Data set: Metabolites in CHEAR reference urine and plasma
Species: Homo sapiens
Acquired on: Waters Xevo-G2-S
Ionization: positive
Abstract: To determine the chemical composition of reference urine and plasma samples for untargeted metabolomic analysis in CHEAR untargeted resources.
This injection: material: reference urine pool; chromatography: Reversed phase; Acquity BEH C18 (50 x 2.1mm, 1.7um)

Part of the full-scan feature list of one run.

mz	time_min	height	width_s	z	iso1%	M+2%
243.284	2.44	6.5e2	14	-	-	-
113.971	2.44	6.2e2	9	-	-	-
100.515	2.44	3.7e2	10	-	-	-
132.046	2.44	2.6e2	6	-	-	-
183.996	2.44	2.3e2	12	-	-	-
89.507	2.46	2.0e4	9	-	-	-
182.986	2.46	1.4e4	10	-	-	-
141.960	2.46	1.1e4	8	-	-	-
137.988	2.46	8.4e3	9	1	8	-
193.097	2.46	4.2e3	4	-	-	-
113.964	2.46	1.8e3	6	-	-	-
90.008	2.46	1.0e3	10	-	-	-
91.506	2.46	8.3e2	13	-	-	-
96.962	2.46	5.6e2	12	-	-	-
139.003	2.46	5.0e2	9	-	-	-
230.166	2.46	4.0e2	11	-	-	-
99.010	2.46	3.6e2	10	-	-	-
97.970	2.46	2.8e2	8	-	-	-
287.994	2.46	2.1e2	9	-	-	-
112.514	2.46	2.0e2	17	-	-	-
110.021	2.47	2.0e4	14	-	-	-
110.521	2.47	1.6e3	17	-	-	-
110.528	2.47	7.5e2	8	-	-	-
88.510	2.47	7.0e2	12	-	-	-
183.986	2.47	6.9e2	10	-	-	-
180.989	2.47	3.1e2	10	-	-	-
139.966	2.47	2.8e2	10	-	-	-
150.015	2.47	2.7e2	7	-	-	-
155.004	2.47	2.3e2	8	-	-	-
242.285	2.49	1.1e4	17	-	-	-
98.513	2.49	2.8e3	14	-	-	-
142.081	2.49	5.4e2	5	-	-	-
142.093	2.49	5.3e2	4	-	-	-
160.127	2.49	3.9e2	4	-	-	-
146.119	2.49	3.3e2	9	-	-	-
287.978	2.49	3.0e2	11	-	-	-
200.135	2.49	2.4e2	6	-	-	-
330.245	2.49	2.2e2	6	-	-	-
97.965	2.49	2.0e2	12	-	-	-
229.155	2.51	2.1e4	7	-	-	-
